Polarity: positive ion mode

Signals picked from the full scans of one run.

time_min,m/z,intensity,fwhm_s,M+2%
16.31,584.610,1.4e1,5,-
16.32,553.552,3.1e1,8,-
16.32,607.297,3.0e1,3,-
16.32,571.490,2.3e1,6,-
16.32,663.451,1.8e1,4,-
16.32,716.707,1.7e1,5,-
16.32,495.463,1.1e1,2,-
16.33,406.334,4.4e1,12,-
16.33,605.589,2.9e1,3,-
16.33,186.982,2.8e1,3,-
16.33,780.552,2.4e1,10,-
16.33,625.643,2.3e1,8,-
16.33,533.478,2.3e1,8,-
16.33,484.390,1.9e1,5,-
16.33,626.565,1.7e1,4,-
16.34,562.538,5.0e1,22,-
16.34,139.991,4.1e1,4,-
16.34,591.574,2.8e1,5,-
16.34,399.314,2.1e1,4,-
16.34,691.687,1.7e1,4,-
16.34,509.491,1.7e1,12,-
16.35,313.241,3.1e1,4,-
16.35,103.959,2.7e1,6,-
16.35,537.523,2.7e1,11,-
16.35,603.576,2.5e1,7,-
16.35,587.540,1.8e1,3,-
16.35,273.173,1.6e1,5,-
16.35,496.485,3.0e1,4,-
16.35,651.659,2.4e1,6,-
16.35,217.108,2.3e1,6,-
16.35,530.477,1.8e1,5,-
16.35,621.427,1.3e1,3,-
16.35,284.302,1.0e1,6,-
16.36,604.588,4.7e1,16,-
16.36,579.572,3.4e1,12,-
16.36,595.599,3.3e1,6,-
16.36,617.573,2.7e1,6,-
16.36,518.469,2.1e1,4,-
16.36,112.521,1.7e1,7,-
16.36,402.287,1.2e1,4,-
16.36,653.561,1.2e1,6,-
16.37,634.636,4.8e1,7,-
16.37,662.663,4.6e1,3,-
16.37,676.672,3.4e1,6,-
16.37,607.601,3.3e1,5,-
16.37,574.541,3.0e1,9,-
16.37,532.485,2.1e1,9,-
16.37,661.633,2.1e1,6,-
16.37,585.516,1.9e1,4,-
16.37,547.502,1.8e1,4,-
16.37,473.346,1.7e1,7,-
16.37,430.321,1.2e1,5,-
16.37,147.937,1.0e1,9,-
16.38,616.588,4.0e1,11,-
16.38,146.985,3.9e1,41,-
16.38,560.526,3.4e1,15,-
16.38,401.296,3.1e1,4,-
16.38,494.475,1.9e1,4,-
16.38,129.990,1.2e1,6,-
16.38,284.923,1.1e1,7,-
16.39,565.546,2.8e1,7,-
16.39,666.679,2.6e1,7,-
16.39,445.320,2.5e1,6,-
16.39,556.590,2.4e1,9,-
16.39,583.606,2.3e1,5,-
16.39,751.516,1.4e1,4,-
16.40,605.590,2.6e1,4,-
16.40,657.609,2.5e1,4,-
16.40,663.669,2.2e1,4,-
16.40,124.091,1.4e1,6,-
16.41,357.265,3.7e1,16,-
16.41,551.531,2.9e1,4,-
16.41,597.612,2.6e1,6,-
16.41,704.707,1.7e1,5,-
16.41,102.091,1.6e1,9,-
16.41,500.521,1.3e1,8,-
16.41,536.518,4.7e1,26,-
16.41,139.993,3.8e1,6,-
16.41,646.634,3.4e1,4,-
16.41,223.994,2.1e1,7,-
16.41,663.657,1.7e1,9,-
16.41,339.351,1.5e1,4,-
16.41,480.459,1.4e1,7,-
16.41,598.510,1.4e1,4,-
16.41,927.258,1.4e1,14,-
16.42,552.550,4.8e1,14,-
16.42,602.561,3.7e1,4,-
16.42,508.481,2.8e1,4,-
16.42,676.681,2.7e1,7,-
16.42,506.463,2.2e1,7,-
16.42,496.479,2.1e1,4,-
16.42,559.502,1.9e1,4,-
16.42,541.550,1.7e1,5,-
16.42,763.524,1.7e1,4,-
16.42,720.735,1.4e1,6,-
16.42,113.017,1.2e1,7,-
16.42,516.448,1.2e1,3,-
16.42,327.248,1.0e1,5,-
16.43,554.566,4.6e1,22,-
16.43,182.194,4.6e1,17,-
